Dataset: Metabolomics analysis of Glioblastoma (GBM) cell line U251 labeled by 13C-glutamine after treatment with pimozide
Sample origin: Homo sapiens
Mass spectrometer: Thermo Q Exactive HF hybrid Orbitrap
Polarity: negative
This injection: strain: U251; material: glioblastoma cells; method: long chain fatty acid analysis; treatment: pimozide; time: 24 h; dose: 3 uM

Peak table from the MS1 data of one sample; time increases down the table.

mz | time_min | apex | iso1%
760.517 | 17.48 | 3.2e5 | 45
697.492 | 17.51 | 9.1e4 | -
437.401 | 17.52 | 7.3e4 | 32
364.323 | 17.52 | 7.2e4 | -
653.465 | 17.54 | 5.9e4 | -
485.293 | 17.56 | 9.2e4 | 38
745.572 | 17.56 | 7.4e4 | -
744.569 | 17.57 | 1.9e5 | -
742.551 | 17.57 | 1.6e5 | 45
411.349 | 17.57 | 9.8e4 | -
756.567 | 17.58 | 8.0e4 | -
489.278 | 17.60 | 2.2e5 | 30
383.317 | 17.60 | 2.6e5 | 27
405.299 | 17.62 | 7.0e4 | 32
443.248 | 17.64 | 2.6e5 | 39
397.333 | 17.68 | 1.5e5 | 32
339.328 | 17.68 | 1.6e5 | -
773.520 | 17.71 | 3.2e5 | -
752.530 | 17.71 | 1.6e5 | 40
745.516 | 17.71 | 9.3e4 | 51
766.548 | 17.71 | 7.7e4 | -
786.533 | 17.72 | 3.1e5 | 47
765.547 | 17.72 | 5.6e4 | -
459.327 | 17.72 | 5.8e4 | 36
413.343 | 17.74 | 5.8e4 | -
493.427 | 17.74 | 5.7e4 | -
612.596 | 17.76 | 1.3e5 | 47
626.611 | 17.76 | 9.1e4 | -
367.301 | 17.79 | 1.3e5 | -
760.550 | 17.80 | 8.0e4 | -
512.469 | 17.80 | 5.9e4 | 38
526.448 | 17.81 | 1.1e5 | 34
763.602 | 17.81 | 2.6e5 | 46
751.593 | 17.81 | 7.7e4 | -
540.464 | 17.82 | 6.2e4 | -
708.521 | 17.83 | 3.0e5 | 43
722.537 | 17.84 | 1.2e5 | -
773.587 | 17.85 | 9.1e4 | -
325.312 | 17.85 | 5.5e4 | -
409.308 | 17.86 | 8.5e4 | 34
425.364 | 17.88 | 6.5e4 | -
409.336 | 17.89 | 6.6e4 | 31
411.349 | 17.89 | 1.1e5 | 30
505.333 | 17.91 | 5.6e4 | 34
736.516 | 17.92 | 1.9e5 | 42
655.423 | 17.92 | 1.3e5 | -
778.545 | 17.94 | 1.1e5 | 41
656.426 | 17.94 | 6.0e4 | 23
780.549 | 17.94 | 5.9e4 | -
463.251 | 17.97 | 1.6e5 | 33
409.311 | 17.97 | 2.2e5 | 30
612.523 | 17.97 | 2.1e5 | 38
790.554 | 17.97 | 1.6e5 | -
485.385 | 17.97 | 2.4e5 | 32
618.452 | 17.97 | 9.6e4 | 36
761.563 | 17.98 | 2.5e5 | 23
407.314 | 17.98 | 1.5e5 | 28
714.556 | 17.98 | 1.4e5 | 45
394.302 | 17.98 | 9.0e4 | -
660.462 | 17.98 | 7.3e4 | 43
791.542 | 17.98 | 6.3e4 | -
782.538 | 17.98 | 9.2e4 | 55
393.299 | 17.99 | 3.7e5 | -
712.489 | 17.99 | 1.0e5 | -
792.559 | 17.99 | 9.4e4 | -
744.556 | 17.99 | 6.5e4 | 43
794.572 | 17.99 | 1.1e5 | 45
758.537 | 17.99 | 1.6e5 | -
694.285 | 17.99 | 1.4e5 | 32
499.395 | 17.99 | 6.2e4 | -
363.327 | 18.01 | 3.5e5 | 28
411.349 | 18.01 | 2.7e5 | 28
475.360 | 18.01 | 2.1e5 | 27
798.530 | 18.01 | 1.9e5 | 44
485.271 | 18.01 | 1.8e5 | 39
431.315 | 18.01 | 1.7e5 | 31
254.101 | 18.01 | 1.3e5 | -
479.336 | 18.01 | 1.2e5 | 27
759.531 | 18.01 | 1.2e5 | -
325.185 | 18.01 | 1.2e5 | 22
324.224 | 18.01 | 9.2e4 | -
625.467 | 18.01 | 7.2e4 | -
311.169 | 18.01 | 7.2e4 | -
393.269 | 18.01 | 7.0e4 | -
713.484 | 18.01 | 6.0e4 | 44
733.504 | 18.01 | 5.6e4 | -
764.518 | 18.01 | 1.2e5 | 58
736.493 | 18.01 | 9.6e4 | 54
231.088 | 18.01 | 8.3e4 | -
309.171 | 18.01 | 7.9e4 | -
242.176 | 18.01 | 9.4e4 | -
241.033 | 18.01 | 7.0e4 | -
200.130 | 18.01 | 6.9e4 | -
530.282 | 18.01 | 6.8e4 | 47
743.526 | 18.01 | 1.7e5 | -
545.299 | 18.01 | 9.7e4 | -
339.327 | 18.01 | 7.2e4 | -
769.559 | 18.01 | 6.3e4 | -
742.518 | 18.01 | 5.9e4 | -
227.055 | 18.01 | 5.8e4 | -
